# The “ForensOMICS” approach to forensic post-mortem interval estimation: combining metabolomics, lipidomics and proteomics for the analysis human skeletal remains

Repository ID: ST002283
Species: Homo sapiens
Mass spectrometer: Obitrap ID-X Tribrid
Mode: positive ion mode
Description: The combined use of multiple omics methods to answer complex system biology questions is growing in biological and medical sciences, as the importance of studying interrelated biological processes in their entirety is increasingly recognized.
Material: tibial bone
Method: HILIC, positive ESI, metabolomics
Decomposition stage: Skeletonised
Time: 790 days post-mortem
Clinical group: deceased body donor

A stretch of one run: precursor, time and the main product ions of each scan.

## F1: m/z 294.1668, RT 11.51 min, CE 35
strong (>30%): 235.119 294.167 227.912 279.266 127.153 105.892 287.192 130.154

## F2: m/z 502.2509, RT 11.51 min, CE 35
strong (>30%): 70.065 128.833 138.135 80.987

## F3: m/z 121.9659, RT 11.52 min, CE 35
strong (>30%): 94.065 80.049 54.987 76.934 93.110 62.054 79.996

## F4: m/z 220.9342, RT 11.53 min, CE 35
strong (>30%): 90.976 99.980 87.094 135.139 117.069

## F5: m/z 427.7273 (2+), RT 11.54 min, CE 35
strong (>30%): 173.460 147.354 147.373 147.362 303.867 449.738 576.898 147.344 430.114 795.033 327.046 147.381 279.866 210.868

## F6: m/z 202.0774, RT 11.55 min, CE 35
strong (>30%): 202.077
weak (<5%): 119.026 102.091 76.994

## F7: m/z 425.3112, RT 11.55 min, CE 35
strong (>30%): 66.021 403.770 387.931 201.816 324.845 70.065 264.148 265.939 365.981

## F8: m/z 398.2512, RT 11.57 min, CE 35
strong (>30%): 398.251
medium (5-30%): 70.065 185.128 385.186 257.322 100.040

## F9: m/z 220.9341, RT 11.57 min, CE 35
strong (>30%): 90.976
medium (5-30%): 215.176 174.171 218.019

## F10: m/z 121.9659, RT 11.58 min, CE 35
strong (>30%): 93.057 96.897 99.083 54.057 74.925 78.066 103.987

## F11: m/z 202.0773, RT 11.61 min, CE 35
strong (>30%): 202.077
weak (<5%): 58.065 76.977 139.079

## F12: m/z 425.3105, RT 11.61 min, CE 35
strong (>30%): 90.976 124.135 288.922 210.138 338.068 400.161 410.455 66.910 269.093

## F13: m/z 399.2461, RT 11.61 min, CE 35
strong (>30%): 399.246
medium (5-30%): 70.065 237.134 254.160 101.922 167.210 218.943 172.931

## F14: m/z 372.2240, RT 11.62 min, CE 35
strong (>30%): 372.225 70.065 101.950 105.846 129.102 214.046

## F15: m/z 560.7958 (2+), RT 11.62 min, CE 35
strong (>30%): 560.793 147.355 173.462 147.365 147.346 1013.383 717.377 659.302 987.739 193.405 147.338 506.859 390.513 314.929

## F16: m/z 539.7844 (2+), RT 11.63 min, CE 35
strong (>30%): 173.455 173.464 452.087 339.200 213.687 817.468 305.518 275.280 265.270 232.869 174.575 305.767 304.175 142.624

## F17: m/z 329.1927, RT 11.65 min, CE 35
strong (>30%): 98.984
medium (5-30%): 329.193 70.065

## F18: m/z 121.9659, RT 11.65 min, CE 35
strong (>30%): 93.057 80.049 62.941 115.128

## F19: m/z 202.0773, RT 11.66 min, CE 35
strong (>30%): 202.077
medium (5-30%): 102.091
weak (<5%): 86.096 58.065 184.800 135.084 63.063 66.008

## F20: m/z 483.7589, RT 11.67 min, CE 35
strong (>30%): 70.065 89.059 117.066 290.086 279.982 72.063

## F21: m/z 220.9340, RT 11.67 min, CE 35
strong (>30%): 173.456 90.976 140.529
medium (5-30%): 65.839 55.706 123.943 76.530 119.875 71.121 89.487

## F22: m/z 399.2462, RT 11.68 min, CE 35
strong (>30%): 399.247 70.065
medium (5-30%): 71.957 261.963 87.044

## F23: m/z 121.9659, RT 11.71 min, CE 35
strong (>30%): 93.057 80.049 80.942 94.065

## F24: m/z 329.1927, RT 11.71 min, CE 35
strong (>30%): 98.984
medium (5-30%): 329.193 70.065 175.118
weak (<5%): 174.992

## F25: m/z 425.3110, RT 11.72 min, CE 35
strong (>30%): 419.398 369.675 402.762 219.980 214.805 80.095 254.105 145.052

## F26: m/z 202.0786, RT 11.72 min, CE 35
strong (>30%): 202.077
medium (5-30%): 86.096 58.065
weak (<5%): 102.091 197.124 71.916 161.091

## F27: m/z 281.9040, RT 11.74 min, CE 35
strong (>30%): 173.459 147.354 147.363 147.372 147.381 147.345 147.336 111.713 147.389 99.844

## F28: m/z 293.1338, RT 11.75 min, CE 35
strong (>30%): 188.092 101.059 293.134 233.113 148.855 214.852 273.215 102.855 122.871 128.885 141.839

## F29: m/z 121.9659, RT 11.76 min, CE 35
strong (>30%): 93.057 80.049 60.102 90.534 71.188 76.848

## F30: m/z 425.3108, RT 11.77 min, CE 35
strong (>30%): 90.976 321.859 300.162 395.068 163.047 161.181 75.068

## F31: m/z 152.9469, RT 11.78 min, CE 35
strong (>30%): 147.354 147.365 147.373 52.287 120.384 59.494 147.345 86.467 147.382 65.393 61.307 147.335 51.235 51.269

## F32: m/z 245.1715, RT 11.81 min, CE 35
strong (>30%): 245.172 211.118 115.086
medium (5-30%): 100.896 85.010 70.065 98.059 61.061 98.010

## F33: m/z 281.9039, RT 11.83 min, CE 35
strong (>30%): 90.976 87.044 57.066 238.040 87.888 181.120 67.988 216.777 99.043 108.051

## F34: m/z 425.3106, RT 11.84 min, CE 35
strong (>30%): 192.193 216.892 245.275 328.756 124.030

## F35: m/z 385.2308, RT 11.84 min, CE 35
strong (>30%): 385.231 70.065
medium (5-30%): 345.282 103.118 143.904 274.955 325.286 83.912

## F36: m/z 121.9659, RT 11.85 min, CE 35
strong (>30%): 94.065 80.049 107.575 55.144 63.673 62.200

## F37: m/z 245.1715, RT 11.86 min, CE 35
strong (>30%): 245.171 70.065 115.086 211.119 98.060 181.065 103.035 171.020 231.015 225.948

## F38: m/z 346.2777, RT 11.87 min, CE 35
strong (>30%): 93.036 304.229 75.026 117.073
medium (5-30%): 116.053 104.854 238.103 97.958 168.217 321.910 275.283 152.840 62.979

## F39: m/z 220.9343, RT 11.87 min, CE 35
strong (>30%): 90.976
medium (5-30%): 87.044 157.104 124.043 171.084 99.011

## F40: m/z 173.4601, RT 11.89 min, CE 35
strong (>30%): 106.103 153.923 101.026 59.960

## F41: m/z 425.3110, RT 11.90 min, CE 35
strong (>30%): 96.084 171.002 217.234 104.990 193.912 218.768 107.877 123.999 76.987

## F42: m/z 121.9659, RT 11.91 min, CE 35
strong (>30%): 94.065 80.049 62.929 55.056 65.024

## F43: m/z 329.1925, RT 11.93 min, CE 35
strong (>30%): 98.984
medium (5-30%): 329.193 70.065 174.992 93.036
weak (<5%): 169.108 312.167

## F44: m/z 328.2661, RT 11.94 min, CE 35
strong (>30%): 93.036 98.984 117.073 75.026
medium (5-30%): 101.080 223.043 89.074 63.012 316.024 89.060

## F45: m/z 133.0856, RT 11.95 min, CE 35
strong (>30%): 72.080 87.886 70.066 62.059

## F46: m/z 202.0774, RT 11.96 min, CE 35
strong (>30%): 202.077
medium (5-30%): 86.096 102.091
weak (<5%): 157.170 97.033 73.961

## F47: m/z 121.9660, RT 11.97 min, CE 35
strong (>30%): 80.049 94.065 93.057 100.050 66.080 116.144 68.022

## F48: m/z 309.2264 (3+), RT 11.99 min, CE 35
strong (>30%): 173.463 173.454 373.675 334.220 274.321
medium (5-30%): 452.507 452.051 524.257 304.693 521.033 717.479 386.896 328.477 268.032

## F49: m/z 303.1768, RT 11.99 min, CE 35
strong (>30%): 70.065 303.177 137.145 236.215 90.945 121.974

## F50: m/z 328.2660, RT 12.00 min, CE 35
strong (>30%): 93.036 98.984 117.073 75.026
medium (5-30%): 245.197 73.028 184.154

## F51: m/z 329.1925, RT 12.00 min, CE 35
strong (>30%): 98.984
medium (5-30%): 174.991 329.191
weak (<5%): 145.120 188.123

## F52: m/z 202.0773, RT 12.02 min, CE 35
strong (>30%): 202.077
medium (5-30%): 86.096
weak (<5%): 102.091 155.164 76.093 146.055 152.936 123.021 64.001

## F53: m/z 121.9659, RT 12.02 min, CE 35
strong (>30%): 93.057 94.065 85.934

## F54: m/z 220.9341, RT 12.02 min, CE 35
strong (>30%): 173.464 90.976 173.455 120.296 166.557 150.688
medium (5-30%): 58.065 89.918 73.519 144.322 152.444 192.728

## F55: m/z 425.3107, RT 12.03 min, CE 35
strong (>30%): 173.463 173.454 90.976
medium (5-30%): 284.411 120.160 337.587 121.104 93.404

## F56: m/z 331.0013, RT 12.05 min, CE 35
strong (>30%): 98.984
medium (5-30%): 173.462 110.769 94.562 74.204 125.443 67.215 95.209

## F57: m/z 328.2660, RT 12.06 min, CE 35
strong (>30%): 93.036 98.984 283.174 89.059
medium (5-30%): 304.229 75.026 117.073 119.045

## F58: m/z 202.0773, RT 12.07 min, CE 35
strong (>30%): 202.077
weak (<5%): 58.065 102.091 145.027 86.096 119.998 62.999 56.989

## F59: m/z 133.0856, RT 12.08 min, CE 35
strong (>30%): 70.065 72.081 64.078 91.102

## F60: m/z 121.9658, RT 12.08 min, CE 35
strong (>30%): 93.057 94.065 85.037 66.076

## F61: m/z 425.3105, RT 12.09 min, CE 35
strong (>30%): 90.976 243.200 85.059 181.923 242.750 346.342

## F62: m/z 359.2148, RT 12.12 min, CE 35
strong (>30%): 173.460 359.214
medium (5-30%): 73.965 75.809 95.853 76.289 312.620 161.016 87.742

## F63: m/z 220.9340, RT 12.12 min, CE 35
strong (>30%): 90.976 65.992
medium (5-30%): 114.100 106.088

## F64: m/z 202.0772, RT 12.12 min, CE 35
strong (>30%): 202.077
weak (<5%): 86.096 75.026 177.822 150.987

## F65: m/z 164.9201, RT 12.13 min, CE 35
strong (>30%): 63.452 105.888 65.829 90.840 64.794 90.412 138.405 158.390 73.848

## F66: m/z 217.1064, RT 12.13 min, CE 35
strong (>30%): 155.070 217.104 173.080 80.948 98.119 204.891 67.901 213.263 88.987

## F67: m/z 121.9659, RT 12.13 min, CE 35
strong (>30%): 94.065 80.049 93.057 64.984 56.088 80.046

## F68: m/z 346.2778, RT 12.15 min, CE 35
strong (>30%): 93.036 304.230 117.072 75.026
medium (5-30%): 116.052 81.941 98.942

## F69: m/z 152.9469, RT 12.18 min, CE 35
strong (>30%): 108.044 107.000 76.979 130.974

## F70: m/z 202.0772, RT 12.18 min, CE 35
strong (>30%): 202.077
weak (<5%): 118.974 102.091 156.954 66.011 108.982 175.004 154.136 147.828 150.998

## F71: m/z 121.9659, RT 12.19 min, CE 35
strong (>30%): 94.065 93.057 72.284 68.677 80.439 118.416 63.358 73.528 65.816 76.320 79.520

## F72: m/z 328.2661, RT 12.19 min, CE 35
strong (>30%): 93.036 98.984 117.073 75.026
medium (5-30%): 89.059 304.230 283.175 128.848 80.988 207.858 253.975 261.234

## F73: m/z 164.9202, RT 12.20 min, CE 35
strong (>30%): 164.920 73.276 56.742 75.297 75.295 75.390 144.457 153.804 84.764 54.246 65.371 66.295

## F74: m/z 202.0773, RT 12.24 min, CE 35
strong (>30%): 202.077
weak (<5%): 102.091 86.096 61.012 186.082 147.009 87.977

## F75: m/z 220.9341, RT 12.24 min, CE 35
strong (>30%): 90.976 64.025 165.062 80.025
medium (5-30%): 79.967

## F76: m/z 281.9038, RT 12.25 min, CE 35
strong (>30%): 83.105 152.935 234.024 118.883 205.882

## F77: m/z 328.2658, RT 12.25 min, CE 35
strong (>30%): 93.036 98.984 75.026 117.072
medium (5-30%): 312.057 259.974 271.841 89.059 98.999 239.857 128.158

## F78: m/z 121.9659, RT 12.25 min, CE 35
strong (>30%): 93.057 94.065 62.929 86.095 111.864

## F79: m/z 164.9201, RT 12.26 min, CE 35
strong (>30%): 118.327 59.704 127.194 63.483 68.484 54.580 101.613 51.028 146.005 60.493

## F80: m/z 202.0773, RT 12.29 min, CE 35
strong (>30%): 202.077
weak (<5%): 102.091 105.882 156.902 142.998

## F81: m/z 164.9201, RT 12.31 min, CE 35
strong (>30%): 63.506 80.466 122.303 52.013 74.511 83.427 60.052 63.739

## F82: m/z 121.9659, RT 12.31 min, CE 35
strong (>30%): 94.065 80.049 85.886 87.963 66.972 81.947

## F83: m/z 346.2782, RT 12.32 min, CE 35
strong (>30%): 304.230 93.036 75.026 117.073
medium (5-30%): 96.863 338.166 132.042 314.842 64.923 194.059 73.891 65.991 65.989

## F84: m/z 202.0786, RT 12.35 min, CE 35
strong (>30%): 202.077
weak (<5%): 102.091 117.866 156.156 58.027 66.019

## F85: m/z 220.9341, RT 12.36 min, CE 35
strong (>30%): 90.976 173.458
medium (5-30%): 132.773 79.759 63.454 65.968 178.610

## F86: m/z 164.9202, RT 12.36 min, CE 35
strong (>30%): 164.920 114.104 65.204 125.838

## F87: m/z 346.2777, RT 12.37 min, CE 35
strong (>30%): 93.036 304.230 75.026
medium (5-30%): 117.073 197.006 132.903 96.938 98.015

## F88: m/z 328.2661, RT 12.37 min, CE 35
strong (>30%): 98.984 93.036 75.026 117.073
medium (5-30%): 304.230 89.059 314.752 61.013

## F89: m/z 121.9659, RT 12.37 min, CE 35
strong (>30%): 93.057 88.164 87.519 92.844 63.329 110.709 72.568 76.516 62.844 81.051

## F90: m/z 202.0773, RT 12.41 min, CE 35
strong (>30%): 202.077
medium (5-30%): 173.462
weak (<5%): 173.454 105.838 54.726 60.397 80.424 61.130 63.481 110.430 54.582 78.514 67.259

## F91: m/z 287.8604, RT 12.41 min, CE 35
strong (>30%): 147.362 173.459 147.354 147.344 229.464 242.584 147.380 147.389 147.335 109.096 193.690 67.562 147.372 201.755
